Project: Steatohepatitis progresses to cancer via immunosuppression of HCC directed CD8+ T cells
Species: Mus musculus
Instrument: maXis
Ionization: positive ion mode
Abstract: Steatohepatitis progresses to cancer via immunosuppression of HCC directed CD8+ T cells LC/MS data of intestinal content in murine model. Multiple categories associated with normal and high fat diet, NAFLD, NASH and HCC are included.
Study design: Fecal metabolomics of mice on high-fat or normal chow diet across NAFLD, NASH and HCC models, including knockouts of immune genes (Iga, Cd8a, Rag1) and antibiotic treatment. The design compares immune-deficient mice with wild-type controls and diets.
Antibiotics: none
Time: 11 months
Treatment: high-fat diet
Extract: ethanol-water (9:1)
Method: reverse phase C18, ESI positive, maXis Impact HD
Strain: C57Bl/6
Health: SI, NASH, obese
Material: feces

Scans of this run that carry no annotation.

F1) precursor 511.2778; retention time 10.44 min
511.2771	999
465.2300	150
170.9807	141
142.0247	82
239.2393	70
124.9370	51
365.2950	47
199.0635	44
144.0703	43
298.2523	40
338.6918	38
416.3326	36
509.2508	35
466.2441	34
110.0682	33
483.2008	32
330.2542	31
209.0244	30

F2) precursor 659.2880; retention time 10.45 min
311.2942	999
659.2916	859
301.2104	289
265.2532	260
312.2943	218
247.2428	136
657.4680	109
329.3075	70
381.2982	51
149.1315	47
623.4921	47
328.2308	44
209.1915	43
327.2288	41
150.1430	40
656.4592	40
598.8296	39
313.3168	35

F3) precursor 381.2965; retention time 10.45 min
381.2984	999
379.2796	169
378.7950	49
84.0816	37
90.0452	28
363.2817	27
223.0461	26
331.2091	23
90.0592	21
365.1775	20
379.1890	19
367.2634	18
379.2236	17
170.9717	16
314.2082	16
339.2803	16

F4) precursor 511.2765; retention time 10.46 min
511.2726	999
465.2321	98
142.0270	79
509.2521	64
259.1736	50
466.2415	50
351.3019	43
130.0852	38
121.1037	34
158.0648	32
227.0026	32
332.7633	31
109.1034	30
140.0646	30
257.2514	30
318.2429	30
150.9279	28
124.9382	26

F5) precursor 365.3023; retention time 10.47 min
365.2999	999
363.2898	443
358.2429	78
109.1032	66
123.1191	59
251.0801	51
84.0809	44
92.0224	44
293.2785	44
130.0880	42
275.1360	42
309.2758	42
345.2185	40
104.0723	38
139.1158	38
291.0910	38
339.2214	38
187.1436	34

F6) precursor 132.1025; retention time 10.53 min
132.1019	999
86.0977	855
87.0995	107
74.9406	40

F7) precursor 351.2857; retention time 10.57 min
351.2843	999
349.2713	678
223.0706	19
81.0724	17
309.2521	16
144.9447	15
209.1037	15
205.0580	14
226.0428	14
150.9862	11
133.1011	10
291.2552	10
97.1016	9
341.2354	9
239.9313	9
348.9536	9
238.0163	8
349.1957	8

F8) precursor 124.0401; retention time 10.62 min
124.0871	999
124.0395	804
123.0955	96
123.0590	87
124.0623	48

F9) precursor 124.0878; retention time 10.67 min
124.0872	999
118.8665	60
80.0446	47
106.9387	20

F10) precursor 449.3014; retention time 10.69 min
183.0419	999
381.2961	467
155.0081	288
449.2989	272
382.3084	207
90.9781	179
447.3354	158
347.3092	146
447.3799	142
124.0407	134
447.2811	134
98.9850	130
446.3533	106
148.9806	102
119.0870	85
282.0575	85
410.2794	85
255.2076	81

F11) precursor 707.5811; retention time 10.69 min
349.2697	999
350.2732	232
381.2960	117
351.2825	93
184.0719	78
351.2502	67
349.2145	50
705.5843	35
382.3016	30
704.4733	26
185.0094	24
705.4842	24
705.5312	24
206.8838	23
337.1679	23
704.4316	22
382.2380	21
348.3283	21

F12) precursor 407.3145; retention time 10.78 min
407.3121	999
106.0662	93
365.1954	73
341.3095	68
194.2006	66
95.0850	63
93.0701	61
387.2658	61
391.3640	61
405.2923	54
193.0307	51
387.7658	49
285.2855	44
192.9806	41
171.9917	39
364.2535	39
150.9912	34
335.1568	34
